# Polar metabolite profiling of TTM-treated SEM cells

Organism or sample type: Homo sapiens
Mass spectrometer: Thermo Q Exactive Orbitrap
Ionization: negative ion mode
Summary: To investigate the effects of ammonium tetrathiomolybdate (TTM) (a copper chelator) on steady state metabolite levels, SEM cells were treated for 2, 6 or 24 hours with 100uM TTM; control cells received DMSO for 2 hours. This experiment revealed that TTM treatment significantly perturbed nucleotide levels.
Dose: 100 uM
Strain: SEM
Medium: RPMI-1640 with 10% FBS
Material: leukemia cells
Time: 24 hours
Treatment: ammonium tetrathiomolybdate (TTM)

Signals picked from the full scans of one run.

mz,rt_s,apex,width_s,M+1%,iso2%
325.023,529,5.1e6,5,-,-
197.808,529,4.8e6,9,-,-
115.003,532,5.2e6,16,-,-
321.082,532,3.7e6,23,17,-
313.023,534,5.5e6,8,-,-
105.019,537,1.2e7,25,-,-
307.047,539,3.6e7,5,9,-
335.042,539,2.0e7,5,-,-
306.051,539,8.9e6,5,-,-
257.981,539,5.6e6,5,-,-
334.046,539,4.9e6,6,-,-
197.808,539,4.4e6,5,-,-
363.037,539,4.4e6,7,-,-
280.055,539,4.0e6,5,-,-
217.046,541,1.8e7,13,8,-
293.051,542,4.0e7,64,12,3
217.035,542,9.8e6,18,9,-
467.084,542,7.2e6,25,19,-
124.007,543,1.4e7,14,3,5
145.062,543,1.0e7,12,7,-
279.052,544,3.6e7,5,9,-
278.056,544,8.6e6,5,-,-
313.023,544,4.0e6,5,-,-
129.019,546,5.4e6,19,-,-
349.077,548,5.6e7,24,15,2
235.045,548,5.4e6,45,-,-
409.098,551,3.8e7,32,17,-
94.980,552,1.5e7,87,-,-
200.056,552,4.9e6,19,9,-
323.061,555,9.7e6,37,-,-
245.030,556,5.7e6,38,10,-
161.045,556,4.1e6,13,-,-
379.088,557,7.9e7,29,16,3
133.014,561,4.0e6,35,-,-
255.014,568,1.1e7,15,11,-
177.040,568,7.6e6,15,6,-
226.035,568,5.0e6,28,13,-
244.046,568,5.0e6,25,12,-
182.009,568,4.8e6,20,9,-
211.024,568,4.6e6,16,-,-
351.093,568,4.1e6,21,-,-
229.976,568,3.7e6,17,9,-
305.051,569,9.4e6,30,-,-
277.056,569,7.7e6,46,-,-
199.024,569,4.5e6,43,-,-
203.019,570,1.1e7,24,10,-
304.067,570,4.6e6,16,-,-
326.051,571,3.7e6,13,18,-
146.046,572,5.2e7,12,5,1
128.035,573,9.5e6,18,5,-
197.009,573,5.6e6,21,10,-
275.040,574,1.6e7,14,10,-
207.051,574,1.1e7,13,8,-
319.067,574,4.6e6,24,16,-
279.052,577,3.9e7,5,-,-
309.063,577,2.1e7,5,-,-
278.056,577,9.0e6,5,-,-
257.981,577,4.7e6,5,-,-
308.067,577,4.6e6,5,-,-
174.040,578,2.2e7,12,6,-
247.045,579,1.4e7,47,11,18
134.046,579,1.0e7,16,5,-
229.035,579,5.7e6,20,9,-
201.040,583,4.2e7,10,8,1
333.046,583,1.5e7,20,15,-
75.009,584,3.8e7,5,-,-
265.056,584,1.2e7,16,11,2
506.057,584,5.5e6,15,19,9
153.997,585,2.6e7,16,6,5
304.060,585,1.5e7,14,11,3
503.054,586,4.6e7,15,20,8
75.009,587,7.2e7,6,2,1
147.030,587,1.4e7,28,6,-
335.042,587,5.7e6,15,12,-
365.053,587,3.7e6,14,16,-
391.032,588,5.0e6,10,15,-
75.008,589,7.5e7,5,2,1
191.019,589,4.8e7,13,6,1
171.006,589,4.6e6,15,-,-
164.056,591,3.5e7,6,-,-
212.020,591,1.4e7,20,9,-
75.009,592,7.1e7,8,2,-
187.024,592,8.3e6,24,12,-
364.069,592,5.6e6,13,26,4
221.030,594,4.6e6,17,8,-
141.019,595,5.0e6,18,7,-
304.067,595,4.3e6,21,-,-
439.109,595,3.9e6,52,19,-
274.056,599,2.4e7,21,-,-
277.943,599,1.0e7,18,-,-
133.014,599,4.5e6,12,-,-
135.030,601,2.0e7,13,-,-
291.035,601,6.6e6,15,11,-
320.062,601,5.5e6,20,24,4
264.072,601,3.8e6,30,-,-
164.056,602,6.1e7,18,5,1
606.074,602,5.2e6,15,-,-
163.024,603,7.0e7,7,-,-
117.019,603,1.4e7,13,5,-
89.024,603,7.0e6,15,-,-
